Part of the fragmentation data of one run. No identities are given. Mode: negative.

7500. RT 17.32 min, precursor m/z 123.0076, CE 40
Tall (> 20 %): 65.998; 79.030; 86.090

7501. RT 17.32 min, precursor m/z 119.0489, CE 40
Tall (> 20 %): 72.972 | Medium (5–20 %): 93.021 | Short (≤ 5 %): 116.246; 90.199; 61.420

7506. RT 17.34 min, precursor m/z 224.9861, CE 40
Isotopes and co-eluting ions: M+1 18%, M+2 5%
Tall (> 20 %): 158.993; 121.335; 120.022; 117.713; 190.002; 64.212; 70.329; 68.203

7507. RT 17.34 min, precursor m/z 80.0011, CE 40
Tall (> 20 %): 80.001 | Medium (5–20 %): 76.068

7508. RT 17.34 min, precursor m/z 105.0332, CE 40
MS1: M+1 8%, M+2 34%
Tall (> 20 %): 52.865; 95.360; 70.784

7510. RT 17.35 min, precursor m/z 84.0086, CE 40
Tall (> 20 %): 58.991

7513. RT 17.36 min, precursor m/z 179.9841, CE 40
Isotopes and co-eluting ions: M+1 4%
Tall (> 20 %): 179.983; 131.359; 69.301; 66.274; 60.946

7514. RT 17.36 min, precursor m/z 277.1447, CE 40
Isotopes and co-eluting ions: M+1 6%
Tall (> 20 %): 178.150

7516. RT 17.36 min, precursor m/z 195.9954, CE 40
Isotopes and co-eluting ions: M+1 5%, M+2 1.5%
Tall (> 20 %): 144.981; 118.959; 67.162; 59.370; 56.862

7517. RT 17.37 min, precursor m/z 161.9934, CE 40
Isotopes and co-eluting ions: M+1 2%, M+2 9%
Tall (> 20 %): 161.995; 65.085; 64.312; 70.534; 67.798; 85.646

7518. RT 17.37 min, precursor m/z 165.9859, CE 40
Tall (> 20 %): 81.116; 96.869; 61.525

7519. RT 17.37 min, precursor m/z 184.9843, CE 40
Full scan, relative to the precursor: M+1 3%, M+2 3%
Tall (> 20 %): 118.993; 184.984 | Medium (5–20 %): 175.820 | Short (≤ 5 %): 72.742; 74.492

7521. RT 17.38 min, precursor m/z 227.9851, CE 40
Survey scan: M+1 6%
Tall (> 20 %): 161.994; 179.984; 113.992; 72.070; 64.960

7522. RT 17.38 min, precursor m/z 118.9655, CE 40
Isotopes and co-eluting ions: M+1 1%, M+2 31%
Tall (> 20 %): 118.966; 72.972 | Short (≤ 5 %): 116.431; 100.959; 50.378; 103.346; 93.445; 97.662; 97.457

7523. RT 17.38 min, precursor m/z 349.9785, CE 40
Tall (> 20 %): 296.257; 82.290; 59.111; 332.058; 91.081; 214.656; 56.221; 129.733

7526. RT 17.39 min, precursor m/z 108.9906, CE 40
Tall (> 20 %): 55.299

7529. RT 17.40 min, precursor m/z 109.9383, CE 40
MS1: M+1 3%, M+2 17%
Tall (> 20 %): 109.938 | Medium (5–20 %): 70.728; 100.718; 65.842

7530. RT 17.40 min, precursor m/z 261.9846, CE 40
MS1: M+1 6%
Tall (> 20 %): 233.322

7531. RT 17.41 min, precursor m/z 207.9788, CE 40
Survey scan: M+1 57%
Tall (> 20 %): 172.740; 95.827; 174.121; 142.620; 111.468; 140.158; 77.866; 91.791; 104.269

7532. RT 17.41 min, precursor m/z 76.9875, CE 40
Tall (> 20 %): 59.985 | Medium (5–20 %): 66.852; 73.626

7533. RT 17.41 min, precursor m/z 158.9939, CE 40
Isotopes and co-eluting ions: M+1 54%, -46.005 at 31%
Tall (> 20 %): 96.059; 80.706; 75.752; 61.311; 86.085; 58.427; 146.126

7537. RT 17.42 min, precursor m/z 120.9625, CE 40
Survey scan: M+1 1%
Tall (> 20 %): 120.963; 74.969 | Medium (5–20 %): 109.908

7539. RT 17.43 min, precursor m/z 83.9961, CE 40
Tall (> 20 %): 63.165; 60.365; 69.498; 71.679; 67.294; 79.786

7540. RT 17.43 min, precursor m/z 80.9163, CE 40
Tall (> 20 %): 80.917 | Short (≤ 5 %): 57.128; 76.622; 65.795; 61.036; 57.396

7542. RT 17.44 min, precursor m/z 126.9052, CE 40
Tall (> 20 %): 126.905 | Medium (5–20 %): 117.148; 114.978; 114.080

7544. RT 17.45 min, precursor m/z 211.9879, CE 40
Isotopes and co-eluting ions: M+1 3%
Tall (> 20 %): 187.036; 104.126; 100.074; 92.876

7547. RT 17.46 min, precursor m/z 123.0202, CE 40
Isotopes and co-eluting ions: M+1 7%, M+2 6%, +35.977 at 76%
Tall (> 20 %): 123.020

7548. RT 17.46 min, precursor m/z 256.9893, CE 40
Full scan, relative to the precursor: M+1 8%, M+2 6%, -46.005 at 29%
Tall (> 20 %): 237.992; 92.087; 77.927; 167.857

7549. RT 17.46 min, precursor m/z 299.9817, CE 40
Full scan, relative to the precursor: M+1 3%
Tall (> 20 %): 67.159; 85.268; 150.041; 252.648; 86.556; 86.561

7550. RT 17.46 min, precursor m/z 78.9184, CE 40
Tall (> 20 %): 78.919 | Short (≤ 5 %): 64.006; 62.390; 70.851

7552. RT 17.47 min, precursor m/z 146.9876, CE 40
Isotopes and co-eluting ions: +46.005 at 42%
Tall (> 20 %): 57.583; 98.664; 98.410; 55.914; 94.595; 61.970

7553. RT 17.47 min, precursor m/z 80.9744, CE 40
Tall (> 20 %): 50.775; 70.099; 64.012

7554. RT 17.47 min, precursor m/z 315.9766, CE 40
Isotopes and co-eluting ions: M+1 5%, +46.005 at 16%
Tall (> 20 %): 83.188; 153.531; 52.900

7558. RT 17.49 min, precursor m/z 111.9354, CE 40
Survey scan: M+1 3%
Tall (> 20 %): 111.936; 102.022; 109.183; 66.147

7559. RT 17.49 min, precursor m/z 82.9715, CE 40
Tall (> 20 %): 60.678; 61.764

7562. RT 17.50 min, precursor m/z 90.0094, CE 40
Tall (> 20 %): 90.010 | Medium (5–20 %): 68.272; 72.691; 80.437

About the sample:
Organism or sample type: Canis lupus familiaris
Instrument: Thermo Q Exactive Orbitrap
Material: serum
Sample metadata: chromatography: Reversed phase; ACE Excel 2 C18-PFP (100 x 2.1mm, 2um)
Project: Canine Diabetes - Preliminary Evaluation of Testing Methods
